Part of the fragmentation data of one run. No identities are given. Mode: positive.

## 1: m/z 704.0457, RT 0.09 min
644.0089 100
645.0134 21
602.0214 19
643.9434 5

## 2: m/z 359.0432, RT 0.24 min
269.0486 100
359.0429 82
301.0374 39
199.9901 33
204.0246 25
132.0030 23
255.0329 21
257.0492 16
226.0065 10
146.0201 9
160.0330 9
270.0505 8
243.0342 8
315.0540 8
126.9738 7
287.0572 6
175.0456 5
283.0257 5
271.0594 5
138.0531 5
178.0078 5
189.0611 4
134.0196 4

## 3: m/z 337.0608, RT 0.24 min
337.0611 100
279.0553 66
204.0235 50
132.0032 40
146.0182 38
203.0761 30
178.0089 22
233.0510 22
175.0453 19
221.0509 14
138.0527 14
261.0451 13
160.0337 11
217.0564 10
162.0499 8
96.9215 8
235.0656 7
247.0638 7
221.0849 7
164.9302 6
189.0609 6
103.9843 6
280.0620 6
182.0432 5
203.0449 5
191.0792 5
164.0296 4
134.0174 4

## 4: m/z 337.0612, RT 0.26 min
337.0610 100
204.0239 68
279.0561 65
132.0029 48
146.0187 37
203.0758 30
175.0450 24
178.0085 22
233.0504 18
261.0448 15
138.0518 10
221.0500 10
217.0549 9
247.0644 9
280.0593 8
235.0665 8
160.0345 8
182.0417 7
189.0622 7
221.0867 6
205.0278 5
103.9844 4
134.0182 4
203.0399 4
164.0286 4
190.0093 3
120.0035 3

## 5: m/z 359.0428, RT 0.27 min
269.0495 100
359.0439 51
301.0382 38
255.0314 28
132.0025 28
204.0252 26
199.9909 26
257.0486 17
146.0196 13
287.0608 9
175.0461 8
189.0624 7
315.0554 7
178.0083 6
138.0545 5
160.0323 5
226.0045 5
126.9749 5
134.0169 5
243.0329 5
205.0285 4
271.0633 4

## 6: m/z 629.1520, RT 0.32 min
337.0618 100
315.0767 15
338.0649 12
331.0492 6
160.0613 5
293.0956 5

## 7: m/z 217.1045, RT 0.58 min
217.1050 100
145.0757 10
95.0611 10
158.0578 5
84.9625 5

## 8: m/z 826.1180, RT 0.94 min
622.0284 100
188.0705 37
205.0970 14
623.0316 14

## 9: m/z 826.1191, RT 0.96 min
622.0295 100
188.0704 34
623.0327 15
205.0969 15
189.0731 5

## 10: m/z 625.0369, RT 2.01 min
622.0287 100
623.0314 18
540.0058 11
477.9888 5

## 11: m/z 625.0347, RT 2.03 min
622.0289 100
623.0319 18
540.0059 11
477.9893 4

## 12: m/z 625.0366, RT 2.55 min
622.0286 100
623.0318 18
540.0069 12
477.9894 5

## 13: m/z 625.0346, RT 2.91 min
622.0291 100
623.0319 18
540.0052 11
477.9895 4

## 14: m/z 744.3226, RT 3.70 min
744.3216 100
686.8075 16
687.3104 11
175.1190 9
583.1656 7
687.8071 3
175.0711 3
242.0776 3
445.2577 3
735.8139 3
158.0890 2
735.3154 2
446.2584 2
464.7353 2
185.0579 2
643.2974 2
203.0656 2
645.3264 2
257.1588 2
511.1761 2
465.1917 2
383.1145 1
112.0865 1
736.3340 1
651.3286 1
428.2165 1
664.0387 1
644.0124 1

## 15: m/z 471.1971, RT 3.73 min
471.1977 100
435.2209 10
156.0769 5
436.2317 2
353.0912 2
108.0455 2
183.0986 1
156.0145 1
311.0813 1
92.0470 1
286.0891 1
318.0652 1
469.1837 1
383.1035 1
114.0648 1
121.0541 1
285.1299 1

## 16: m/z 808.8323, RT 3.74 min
645.3304 100
445.2518 69
808.8296 60
574.2944 50
758.4175 49
759.8425 49
760.3442 41
646.3353 38
256.0923 35
313.1140 27
442.1562 27
428.1412 22
759.4146 22
175.1192 19
760.8469 19
354.0701 19
446.2538 18
414.1599 17
575.2925 16
540.1307 16
614.2056 15
666.8118 15
371.1196 15
667.3153 13
388.2313 13
761.2722 12
187.0707 12
596.1956 11

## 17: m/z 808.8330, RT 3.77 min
645.3305 100
445.2520 72
574.2957 49
808.8318 45
758.4145 43
759.8442 39
256.0938 39
646.3339 34
313.1128 31
442.1554 29
428.1419 26
760.3438 21
354.0708 21
187.0711 21
175.1201 21
575.2969 19
446.2546 18
614.2069 17
759.4166 17
371.1215 16
540.1342 15
761.2733 14
414.1643 13
760.8450 13
388.2274 13
666.8091 12
238.0806 11
499.1820 10

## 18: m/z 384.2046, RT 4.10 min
205.1304 100
384.2052 86
178.1199 28
381.6994 10
262.1278 10
203.1213 7

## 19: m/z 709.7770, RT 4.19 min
120.0805 100
177.0872 62
235.1066 14
121.0841 13
207.1121 13
346.1376 11
550.2247 10
337.1493 9
382.1746 9
240.1334 8
324.1530 7
679.2609 6
159.0771 6
404.1537 6
90.0544 5
519.1833 5
701.2651 5
474.6625 5
571.2139 5
633.2306 5
498.1999 5
217.0976 5

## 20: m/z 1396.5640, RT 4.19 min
740.2869 100
1073.4172 76
741.2799 63
869.3257 60
926.3521 55
1074.4188 40
611.2426 40
1220.4846 37
657.2897 35
870.3223 34
927.3495 34
1221.4849 32
909.3270 27
852.3051 24
1045.4211 24
497.1991 22
612.2380 21
1075.4114 21
373.1353 19
1379.5409 18
382.1733 17
853.2996 16
786.3344 15
851.3215 14
1396.5786 14
742.2894 13
1307.5068 13
723.2644 13

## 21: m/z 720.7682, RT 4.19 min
718.2587 100
717.7587 85
120.0813 74
718.7590 67
720.7680 62
177.0878 24
469.6643 22
719.2597 21
682.7363 21
682.2386 20
685.2515 19
527.1778 17
482.6544 15
527.6762 13
542.1907 12
615.7311 12
709.7435 12
240.1339 11
673.2328 11
483.1522 11
616.2260 10
683.2444 10
673.7310 9
685.7455 9
542.6841 9
434.1423 8
709.2424 8
470.1580 8

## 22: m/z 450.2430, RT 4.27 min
450.2421 100
447.2342 7
447.7319 7
133.0865 5
436.2712 4
144.0767 3
221.1569 3
448.2370 2
177.1102 2
89.0613 2
196.0905 2
425.2216 2
207.0498 2

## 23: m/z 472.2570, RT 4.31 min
472.2561 100
469.2503 6
469.7469 5
290.2096 5
133.0883 3
142.9359 3
308.2201 2
144.0755 2
262.1213 2

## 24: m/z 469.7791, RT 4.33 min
177.1141 100
290.2100 99
303.1292 99
251.0802 82

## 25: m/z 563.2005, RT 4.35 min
563.1989 100
389.2288 32
527.2238 9
333.0614 8
561.3101 6
131.9715 6
217.0306 5
529.2264 5

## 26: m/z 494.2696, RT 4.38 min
494.2706 100
491.1588 63
492.1674 15
492.2964 9
491.2539 6
455.1843 6
332.2276 5
492.2576 5
385.0486 4
453.1817 3
320.1280 3
470.2579 3
469.7491 3

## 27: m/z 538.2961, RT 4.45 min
538.2946 100
535.2850 5
535.7899 4
133.0855 3
89.0602 2
536.2974 2
144.0758 2
205.0733 2

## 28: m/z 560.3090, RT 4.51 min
560.3076 100
387.2096 7
347.2225 7
558.3237 5

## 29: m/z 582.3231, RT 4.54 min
582.3227 100
144.0783 4
580.3215 4
579.2990 4
133.0841 3

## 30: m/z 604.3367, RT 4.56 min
604.3365 100
601.3209 5
133.0865 4
144.0773 3

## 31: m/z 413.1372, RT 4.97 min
142.9381 100
253.1959 22
213.1626 13
271.2072 6
197.1363 6
185.1352 5
331.2129 4
133.0976 4

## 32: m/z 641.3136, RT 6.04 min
641.3157 100
159.1150 6
163.0758 5

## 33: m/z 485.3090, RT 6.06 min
485.3095 100
483.2907 13
123.1157 4

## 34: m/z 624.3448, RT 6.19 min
622.0282 100
255.2106 14
540.0056 12
477.9890 4
558.0161 4

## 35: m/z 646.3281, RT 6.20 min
469.2917 100
470.2973 36
646.3301 17
451.2814 13
452.2887 5
511.2999 5

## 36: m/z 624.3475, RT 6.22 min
622.0284 100
540.0059 12
255.2106 6
477.9904 5

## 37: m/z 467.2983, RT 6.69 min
467.2987 100
465.2846 16
133.0992 6
465.2286 6
409.1941 5

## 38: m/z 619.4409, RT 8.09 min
540.0059 100
477.9891 38
558.0177 35
475.9917 21
393.9731 21
455.9874 18
619.4406 16
413.9779 14
415.9723 13
331.9549 12
541.0079 9
351.9594 7
333.9478 5
457.9866 5
289.9430 5
290.9296 5
269.9358 4
125.9910 4

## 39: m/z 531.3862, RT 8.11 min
531.3875 100
529.3505 3
361.2280 2
493.2928 2

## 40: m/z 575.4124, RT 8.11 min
575.4106 100
80.9485 7
344.2229 4
343.2188 4

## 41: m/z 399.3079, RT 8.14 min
399.3065 100
311.2951 15
283.2611 9
343.2221 8
209.0779 4

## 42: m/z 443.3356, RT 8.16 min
443.3344 100
389.3390 7
80.9478 4
123.1172 4

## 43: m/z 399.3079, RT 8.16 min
399.3104 100
343.2234 23
311.2932 18
283.2621 8
344.2320 5

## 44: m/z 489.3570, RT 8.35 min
489.3535 100
375.1712 54
319.1087 27
263.0469 23
376.1734 16
320.1149 11
451.3048 9
487.3317 9
371.2510 8
431.2308 6
149.0953 5

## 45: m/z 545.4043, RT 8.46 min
545.4022 100
494.0020 3

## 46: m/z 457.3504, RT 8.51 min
457.3496 100
343.2220 24
345.2375 8
111.0784 3

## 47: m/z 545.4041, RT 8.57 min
545.4017 100
345.2401 5
164.9209 4

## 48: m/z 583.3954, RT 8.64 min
583.3912 100
80.9481 7
581.6069 5
581.3624 5
123.0380 5

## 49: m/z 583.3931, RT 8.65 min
583.3928 100
283.2619 5
201.1139 4

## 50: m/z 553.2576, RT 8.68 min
550.6294 100
553.2567 82
551.6324 49
419.1786 4

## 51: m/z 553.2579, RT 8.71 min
550.6285 100
553.2563 68
551.6335 49
419.1861 6

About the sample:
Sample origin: Homo sapiens
Instrument: maXis
Preparation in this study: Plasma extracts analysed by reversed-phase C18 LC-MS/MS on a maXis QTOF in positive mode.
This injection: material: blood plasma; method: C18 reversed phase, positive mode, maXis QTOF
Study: ONR - Human-Plasma - QTOF
Repository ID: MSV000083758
